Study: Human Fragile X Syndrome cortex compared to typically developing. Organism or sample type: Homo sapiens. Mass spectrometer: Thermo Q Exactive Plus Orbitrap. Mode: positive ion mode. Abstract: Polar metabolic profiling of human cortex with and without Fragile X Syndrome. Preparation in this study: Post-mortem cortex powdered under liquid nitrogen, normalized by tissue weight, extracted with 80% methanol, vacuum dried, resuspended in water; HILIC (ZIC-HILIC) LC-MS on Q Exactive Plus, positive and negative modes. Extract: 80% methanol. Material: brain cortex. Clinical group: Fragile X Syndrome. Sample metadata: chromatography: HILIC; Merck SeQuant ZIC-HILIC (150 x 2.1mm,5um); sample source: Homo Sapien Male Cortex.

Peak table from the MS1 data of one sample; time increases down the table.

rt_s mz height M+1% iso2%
469 611.180 1.5e5 - -
469 280.162 1.3e5 - -
470 332.095 4.6e5 15 -
470 82.014 2.6e5 - -
470 256.095 2.1e5 - -
470 161.092 1.7e5 - -
470 146.081 1.5e5 - -
470 166.063 1.5e5 - -
470 355.171 1.5e5 - -
470 215.103 1.4e5 - -
470 308.091 1.3e5 - -
470 175.060 1.2e5 - -
470 157.050 1.0e5 - -
472 86.097 5.8e5 - -
472 219.134 2.3e5 - -
472 204.226 1.9e5 - -
472 212.091 1.6e5 - -
473 258.153 3.7e5 - -
473 690.122 3.1e5 - -
473 251.123 2.7e5 - -
475 106.087 5.7e5 - -
475 269.095 4.0e5 - -
475 233.113 3.6e5 - -
475 221.018 2.7e5 - -
475 178.059 1.9e5 - -
476 469.197 2.2e5 - -
481 72.055 3.8e5 - -
482 283.110 4.5e5 - -
485 794.295 2.8e5 - -
489 87.079 5.4e5 - -
489 72.056 3.1e5 - -
492 249.155 5.0e5 - -
492 115.064 3.9e5 - -
492 264.143 3.7e5 - -
493 135.084 4.6e5 - -
495 170.033 4.5e5 - -
495 220.081 3.2e5 - -
499 191.040 3.0e5 - -
501 315.115 2.8e5 - -
502 186.106 5.1e5 - -
502 85.042 2.0e5 - -
503 152.032 5.2e5 - -
503 148.082 4.2e5 - -
505 185.032 4.6e5 - -
505 130.034 3.8e5 - -
505 130.063 2.8e5 - -
505 120.066 2.0e5 - -
506 129.139 4.0e5 - -
506 112.040 3.8e5 - -
506 173.092 2.9e5 - -
506 233.113 1.9e5 - -
506 272.171 1.2e5 - -
508 85.029 3.2e5 - -
508 664.539 3.1e5 - -
508 367.149 3.1e5 - -
508 148.004 2.3e5 - -
509 212.053 2.2e5 - -
509 184.181 2.1e5 - -
509 301.187 1.6e5 - -
512 235.129 2.8e5 - -
512 288.119 2.3e5 - -
512 130.040 1.9e5 - -
512 108.012 1.6e5 - -
512 100.076 1.2e5 - -
515 278.124 2.3e5 - -
515 766.775 1.5e5 - -
516 712.291 1.2e5 - -
518 170.092 2.3e5 - -
518 315.142 1.3e5 - -
519 104.067 4.3e5 - -
519 280.162 8.4e4 - -
520 711.935 3.6e5 - -
520 766.698 1.9e5 - -
520 86.063 1.6e5 - -
520 233.113 9.2e4 - -
520 210.196 9.2e4 - -
522 104.074 5.5e5 - -
522 346.047 3.7e5 - -
522 184.057 2.0e5 - -
522 141.139 1.9e5 - -
523 712.149 3.4e5 - -
523 179.048 2.7e5 - -
523 513.138 2.3e5 - -
523 767.005 2.3e5 - -
523 279.093 1.3e5 - -
523 70.037 1.3e5 - -
525 254.019 3.2e5 - -
525 79.042 2.6e5 - -
525 340.027 2.6e5 - -
525 664.672 2.1e5 - -
525 297.108 1.6e5 - -
525 629.136 1.4e5 - -
526 250.093 2.3e5 - -
526 395.160 1.8e5 - -
526 320.036 1.6e5 - -
527 222.029 4.6e5 - -
527 104.075 4.4e5 - -
527 261.108 3.1e5 - -
527 766.775 3.1e5 - -
527 184.050 2.3e5 - -
527 86.063 1.8e5 - -
527 252.108 1.8e5 - -
527 149.066 1.5e5 - -
527 136.049 1.4e5 - -
529 184.062 4.7e5 - -
529 80.050 4.5e5 - -
529 678.106 3.6e5 - -
529 195.003 3.4e5 - -
529 427.106 3.0e5 - -
529 453.100 2.5e5 - -
529 178.059 2.4e5 - -
529 664.805 2.2e5 - -
529 128.071 1.7e5 - -
529 184.154 1.7e5 - -
529 166.063 1.7e5 - -
529 211.056 1.3e5 - -
530 184.100 3.2e5 - -
530 184.087 2.7e5 - -
530 711.863 2.4e5 - -
530 264.047 1.7e5 - -
530 830.504 1.6e5 - -
532 70.029 3.6e5 - -
532 247.159 3.0e5 - -
532 830.589 2.8e5 - -
532 260.027 1.8e5 - -
533 131.034 5.3e5 - -
533 421.111 4.0e5 - -
533 664.872 2.5e5 - -
533 766.850 2.4e5 - -
533 263.054 2.4e5 - -
533 148.042 2.3e5 - -
533 309.137 2.1e5 - -
533 560.078 1.9e5 - -
533 173.021 1.8e5 - -
533 381.103 1.7e5 - -
533 306.129 1.6e5 - -
533 150.076 1.1e5 - -
535 424.195 5.3e5 - -
535 148.052 3.2e5 - -
535 98.024 2.7e5 - -
536 766.928 3.3e5 - -
536 184.092 1.7e5 - -
536 263.049 1.4e5 - -
537 149.057 4.1e5 - -
537 285.119 3.4e5 - -
537 184.059 3.1e5 - -
537 747.632 2.8e5 - -
537 664.472 2.3e5 - -
537 188.074 1.3e5 - -
537 210.196 1.3e5 - -
537 663.539 1.1e5 - -
537 189.098 1.0e5 - -
539 156.070 3.4e5 - -
539 305.182 2.4e5 - -
539 130.045 2.3e5 - -
539 664.673 2.2e5 - -
539 76.040 2.0e5 - -
539 81.045 1.3e5 - -
539 336.140 1.2e5 - -
540 95.061 5.5e5 - -
540 157.074 5.2e5 - -
540 664.606 3.4e5 - -
540 156.083 3.3e5 - -
540 302.134 2.9e5 - -
540 111.056 2.2e5 - -
540 905.914 2.2e5 - -
540 241.142 1.9e5 - -
540 221.113 1.9e5 - -
540 284.171 1.9e5 - -
540 203.048 1.6e5 - -
540 906.185 1.5e5 - -
540 115.087 1.5e5 - -
540 114.055 1.3e5 - -
540 85.042 1.2e5 - -
542 428.036 5.1e5 - -
542 201.087 3.9e5 - -
542 452.217 3.5e5 - -
542 162.076 3.1e5 - -
542 214.011 1.5e5 - -
542 277.170 1.3e5 - -
542 358.122 1.2e5 - -
543 242.126 3.7e5 - -
543 220.019 2.5e5 - -
543 198.085 2.1e5 - -
543 712.364 1.7e5 - -
543 280.102 1.5e5 - -
543 112.087 1.4e5 - -
543 130.061 1.0e5 - -
543 130.086 1.0e5 - -
543 147.065 8.6e4 - -
544 113.071 3.2e5 - -
544 263.111 2.4e5 - -
544 136.062 1.7e5 - -
544 111.069 1.7e5 - -
544 179.129 1.5e5 - -
544 180.113 1.2e5 - -
544 164.128 9.9e4 - -
546 712.149 4.7e5 - -
546 712.006 3.4e5 - -
546 241.119 1.5e5 - -
